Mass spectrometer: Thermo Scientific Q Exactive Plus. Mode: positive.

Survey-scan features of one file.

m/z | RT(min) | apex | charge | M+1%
295.2631 | 14.55 | 6.0e5 | - | -
350.2900 | 14.55 | 5.7e5 | - | -
520.3760 | 14.55 | 5.4e5 | 2 | 66
700.5198 | 14.56 | 1.6e6 | 1 | 33
628.4622 | 14.56 | 8.7e5 | 1 | 28
448.3372 | 14.56 | 8.4e5 | 2 | 38
652.4733 | 14.56 | 7.3e5 | 2 | 67
964.7128 | 14.56 | 6.4e5 | 1 | 49
619.4383 | 14.58 | 2.0e6 | 1 | 32
568.4414 | 14.58 | 2.0e6 | 1 | 32
548.2998 | 14.59 | 4.7e6 | 1 | 36
531.2734 | 14.59 | 2.2e6 | 1 | 35
576.3313 | 14.59 | 7.2e5 | - | -
575.4122 | 14.60 | 2.8e6 | 1 | 30
656.4934 | 14.60 | 2.1e6 | 1 | 37
584.4361 | 14.60 | 1.2e6 | 1 | 34
630.4600 | 14.60 | 7.9e5 | 2 | 70
452.3576 | 14.60 | 7.9e5 | - | -
790.5875 | 14.60 | 6.6e5 | 1 | 41
553.4304 | 14.60 | 5.7e5 | 1 | 27
490.3657 | 14.62 | 2.9e6 | 2 | 56
492.8435 | 14.62 | 6.1e5 | 2 | 49
723.5405 | 14.62 | 5.6e5 | - | -
612.4674 | 14.63 | 3.2e6 | 1 | 38
509.4041 | 14.63 | 9.6e5 | 1 | 28
746.5613 | 14.63 | 9.2e5 | 1 | 44
540.4098 | 14.64 | 1.4e6 | 1 | 24
702.5354 | 14.66 | 1.7e6 | 1 | 36
658.5095 | 14.67 | 4.0e6 | 1 | 40
465.3785 | 14.67 | 2.1e6 | 1 | 27
510.4360 | 14.67 | 1.1e6 | 1 | 33
256.2634 | 14.67 | 1.0e6 | - | -
608.4470 | 14.67 | 9.1e5 | 2 | 70
455.3451 | 14.67 | 5.5e5 | 2 | 55
586.4336 | 14.68 | 1.2e6 | 2 | 49
628.4626 | 14.68 | 6.8e5 | - | -
521.3838 | 14.68 | 6.3e5 | 2 | 59
496.3840 | 14.70 | 1.8e6 | 1 | 27
527.3840 | 14.70 | 1.4e6 | 2 | 62
529.3710 | 14.70 | 7.9e5 | - | -
549.3968 | 14.70 | 6.0e5 | 2 | 44
476.3503 | 14.71 | 3.3e6 | 2 | 50
421.3522 | 14.71 | 2.2e6 | 1 | 24
934.6660 | 14.71 | 1.4e6 | 1 | 53
564.4208 | 14.71 | 1.1e6 | 2 | 63
466.4099 | 14.71 | 1.0e6 | 1 | 26
575.4124 | 14.71 | 8.8e5 | - | -
467.8371 | 14.71 | 7.3e5 | 2 | 51
478.8280 | 14.71 | 7.2e5 | 2 | 59
584.4363 | 14.72 | 1.2e6 | - | -
499.3710 | 14.72 | 1.0e6 | 2 | 44
804.6032 | 14.72 | 5.4e5 | 1 | 37
485.3443 | 14.74 | 1.5e6 | 1 | 24
452.3577 | 14.74 | 1.4e6 | 1 | 29
475.3424 | 14.74 | 1.1e6 | 2 | 46
399.3079 | 14.75 | 2.1e6 | 1 | 23
377.3259 | 14.75 | 1.9e6 | 1 | 22
540.4098 | 14.75 | 1.6e6 | 1 | 28
436.3632 | 14.78 | 4.3e6 | 1 | 25
455.3452 | 14.78 | 1.3e6 | 2 | 45
441.3185 | 14.78 | 1.1e6 | 1 | 25
496.3843 | 14.79 | 1.8e6 | 1 | 27
452.3582 | 14.83 | 1.2e6 | 1 | 25
392.3371 | 14.83 | 8.2e5 | 1 | 22
804.6038 | 14.84 | 7.5e5 | 1 | 44
333.2999 | 14.87 | 1.8e6 | 1 | 20
350.3265 | 14.87 | 1.4e6 | 1 | 21
760.5776 | 14.87 | 1.3e6 | 1 | 43
355.2819 | 14.88 | 7.4e5 | 1 | 20
316.2847 | 14.89 | 2.1e6 | 1 | 19
716.5514 | 14.90 | 2.4e6 | 1 | 41
144.9821 | 14.90 | 1.6e6 | - | -
672.5254 | 14.94 | 4.1e6 | 1 | 36
522.8723 | 14.94 | 1.1e6 | 2 | 51
519.3870 | 14.95 | 2.3e6 | 2 | 58
511.8815 | 14.95 | 8.0e5 | 2 | 57
297.2789 | 14.96 | 9.8e5 | 1 | 19
556.4054 | 14.98 | 1.0e6 | 2 | 59
626.4836 | 14.99 | 5.8e5 | 1 | 34
589.4283 | 15.00 | 8.2e5 | 1 | 38
496.8580 | 15.02 | 5.3e5 | 2 | 62
505.3711 | 15.03 | 4.4e6 | 2 | 56
144.9822 | 15.03 | 1.9e6 | - | -
504.3634 | 15.03 | 1.3e6 | 2 | 52
545.4019 | 15.03 | 1.1e6 | 1 | 33
582.4573 | 15.03 | 1.0e6 | 1 | 36
507.8489 | 15.03 | 7.6e5 | 2 | 48
637.4683 | 15.03 | 5.6e5 | 2 | 72
144.9822 | 15.06 | 1.8e6 | - | -
538.4309 | 15.06 | 1.3e6 | 1 | 35
615.4550 | 15.06 | 6.3e5 | 2 | 63
501.3759 | 15.07 | 1.6e6 | 1 | 27
593.4419 | 15.07 | 6.4e5 | 2 | 66
494.4049 | 15.10 | 1.2e6 | 1 | 27
452.3945 | 15.12 | 4.7e6 | 1 | 26
457.3498 | 15.12 | 9.7e5 | 1 | 26
450.3791 | 15.16 | 5.3e5 | 1 | 26
328.3211 | 15.20 | 8.4e5 | 1 | 22
308.2949 | 15.20 | 6.6e5 | 1 | 22
556.5299 | 15.23 | 7.4e5 | 1 | 39
512.5034 | 15.26 | 1.5e6 | 1 | 38
384.3472 | 15.26 | 1.4e6 | 1 | 25
408.3684 | 15.26 | 9.2e5 | 1 | 27
406.3293 | 15.26 | 7.6e5 | 1 | 26
427.3571 | 15.27 | 9.0e5 | 1 | 32
549.4150 | 15.31 | 2.1e6 | 2 | 59
548.4075 | 15.31 | 7.5e5 | 2 | 60
533.3841 | 15.31 | 5.8e5 | 2 | 50
534.3917 | 15.32 | 1.6e6 | 2 | 58
686.5406 | 15.32 | 6.7e5 | 1 | 38
642.5146 | 15.36 | 8.0e5 | 1 | 38
598.4884 | 15.39 | 1.2e6 | 1 | 35
554.4625 | 15.44 | 1.1e6 | 1 | 33
510.4364 | 15.50 | 8.3e5 | 1 | 30
578.4363 | 15.69 | 1.3e6 | 2 | 63
563.4131 | 15.69 | 1.2e6 | 2 | 58
284.2948 | 15.75 | 1.2e6 | 1 | 19
592.4341 | 16.04 | 7.3e5 | 2 | 63
607.4575 | 16.18 | 6.9e5 | 2 | 66
124.0868 | 17.36 | 1.4e6 | - | -
144.9822 | 17.36 | 6.7e5 | - | -
144.9822 | 17.54 | 5.2e5 | - | -
144.9822 | 17.63 | 7.1e5 | - | -
144.9822 | 17.69 | 1.1e6 | - | -
144.9822 | 17.71 | 8.2e5 | - | -
144.9822 | 17.79 | 9.1e5 | - | -
144.9821 | 17.92 | 8.1e5 | - | -
144.9820 | 17.99 | 1.8e6 | - | -
123.0803 | 18.03 | 1.4e6 | - | -
90.9766 | 18.03 | 5.3e5 | - | -
107.9668 | 18.04 | 1.4e6 | - | -
122.0963 | 18.05 | 3.5e6 | 1 | 9
129.9875 | 18.05 | 2.0e6 | - | -
265.9625 | 18.05 | 1.5e6 | - | -
128.1070 | 18.05 | 1.2e6 | - | -
104.0706 | 18.05 | 9.3e5 | - | -
87.0441 | 18.05 | 7.6e5 | - | -
156.1384 | 18.05 | 5.3e5 | - | -
142.1590 | 18.06 | 4.8e6 | 1 | 9
224.1280 | 18.06 | 2.5e6 | - | -
86.0601 | 18.06 | 1.4e6 | - | -
90.0913 | 18.06 | 1.2e6 | - | -
194.1174 | 18.06 | 1.1e6 | - | -
138.0913 | 18.06 | 7.2e5 | - | -
108.0807 | 18.06 | 5.8e5 | - | -
110.5211 | 18.07 | 2.1e6 | - | -
186.9807 | 18.07 | 1.9e6 | - | -
120.0250 | 18.07 | 9.9e5 | - | -
140.9955 | 18.07 | 8.0e5 | - | -
304.8940 | 18.07 | 7.8e5 | - | -
141.9584 | 18.09 | 4.7e6 | 1 | 3
98.0134 | 18.09 | 4.4e6 | - | -
163.9903 | 18.09 | 4.4e6 | 1 | 5
90.5067 | 18.09 | 3.5e6 | - | -
109.0222 | 18.09 | 3.3e6 | - | -
111.5217 | 18.09 | 2.9e6 | - | -
205.0169 | 18.09 | 2.7e6 | 1 | 8
99.0135 | 18.09 | 2.3e6 | - | -
138.9951 | 18.09 | 2.2e6 | - | -
97.5142 | 18.09 | 2.2e6 | - | -
113.0165 | 18.09 | 2.1e6 | - | -
223.9881 | 18.09 | 2.1e6 | - | -
112.9665 | 18.09 | 2.0e6 | - | -
97.9686 | 18.09 | 1.7e6 | - | -
108.5173 | 18.09 | 1.6e6 | - | -
181.9880 | 18.09 | 1.5e6 | - | -
91.5044 | 18.09 | 1.4e6 | - | -
131.5333 | 18.09 | 1.2e6 | - | -
112.5194 | 18.09 | 1.2e6 | - | -
153.9931 | 18.09 | 1.1e6 | - | -
98.9611 | 18.09 | 1.1e6 | - | -
387.3615 | 18.09 | 1.0e6 | 1 | 26
209.0126 | 18.09 | 9.5e5 | - | -
130.5214 | 18.09 | 9.3e5 | - | -
89.0082 | 18.09 | 8.9e5 | - | -
102.0337 | 18.09 | 8.5e5 | - | -
167.9862 | 18.09 | 7.9e5 | - | -
121.0230 | 18.09 | 7.8e5 | - | -
140.9614 | 18.09 | 7.3e5 | - | -
111.5188 | 18.09 | 7.1e5 | - | -
99.0121 | 18.09 | 7.1e5 | - | -
274.2737 | 18.09 | 7.0e5 | - | -
110.5184 | 18.09 | 6.9e5 | - | -
100.0137 | 18.09 | 6.6e5 | - | -
180.9895 | 18.09 | 6.5e5 | - | -
181.0142 | 18.09 | 6.2e5 | - | -
369.3510 | 18.09 | 6.0e5 | 1 | 33
137.9872 | 18.09 | 5.5e5 | - | -
107.5171 | 18.09 | 5.5e5 | - | -
101.5086 | 18.09 | 5.4e5 | - | -
92.0367 | 18.10 | 3.1e6 | 1 | 6
90.5257 | 18.10 | 1.1e6 | - | -
117.9593 | 18.10 | 1.0e6 | - | -
158.9859 | 18.10 | 7.9e5 | - | -
152.9947 | 18.10 | 7.2e5 | - | -
84.0808 | 18.11 | 2.8e6 | - | -
172.9561 | 18.11 | 1.3e6 | - | -
100.5098 | 18.15 | 2.2e6 | - | -
200.9952 | 18.26 | 7.4e5 | - | -
114.0911 | 18.37 | 3.7e6 | - | -
199.9874 | 18.37 | 7.7e5 | - | -
114.0911 | 18.48 | 3.8e6 | - | -
158.9611 | 18.57 | 2.3e6 | - | -
100.0754 | 18.85 | 9.4e5 | - | -
118.0859 | 19.15 | 2.9e6 | - | -
88.0756 | 19.16 | 1.5e6 | - | -
118.0860 | 19.30 | 3.0e6 | - | -
88.0756 | 19.51 | 1.7e6 | - | -
88.0756 | 19.63 | 1.7e6 | - | -
118.0860 | 19.70 | 3.0e6 | - | -
88.0756 | 19.71 | 1.8e6 | - | -
88.0756 | 19.80 | 1.7e6 | - | -
88.0756 | 19.90 | 1.8e6 | - | -
